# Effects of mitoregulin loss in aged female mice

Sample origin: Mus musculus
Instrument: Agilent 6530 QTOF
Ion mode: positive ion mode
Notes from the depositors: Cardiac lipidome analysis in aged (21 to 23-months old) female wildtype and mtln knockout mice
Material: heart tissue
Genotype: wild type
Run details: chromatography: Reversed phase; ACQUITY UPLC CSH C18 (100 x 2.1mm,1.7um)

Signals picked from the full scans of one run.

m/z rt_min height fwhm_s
392.313 2.22 3.9e3 27
499.401 2.22 2.8e3 14
488.310 2.22 2.1e3 15
394.323 2.22 2.0e3 9
597.376 2.24 9.2e3 77
366.320 2.24 6.6e3 14
322.294 2.24 3.4e3 14
224.128 2.25 2.3e4 150
522.793 2.25 4.9e3 9
349.293 2.25 3.9e3 13
308.292 2.25 2.6e3 20
523.793 2.25 2.5e3 8
173.078 2.25 2.1e3 118
305.268 2.26 3.5e3 13
348.287 2.26 3.0e3 23
564.299 2.30 5.8e3 7
546.355 2.30 3.4e3 22
748.956 2.32 3.1e3 11
499.642 2.33 3.1e3 11
412.338 2.33 2.3e3 8
416.535 2.33 2.1e3 16
104.133 2.33 2.0e3 17
471.381 2.34 4.0e3 9
493.358 2.34 2.1e3 11
465.405 2.35 4.4e3 14
346.271 2.35 3.5e3 26
688.487 2.35 2.4e3 3
593.380 2.35 2.1e3 14
625.314 2.37 8.0e3 7
674.466 2.37 4.3e3 7
487.386 2.37 3.1e3 12
394.273 2.37 2.5e3 11
324.290 2.38 7.0e3 16
632.414 2.38 4.1e3 6
631.062 2.38 3.5e3 23
104.107 2.39 3.3e3 10
399.263 2.39 2.1e3 10
534.299 2.40 6.3e3 4
370.327 2.40 2.3e3 12
586.312 2.40 2.2e3 9
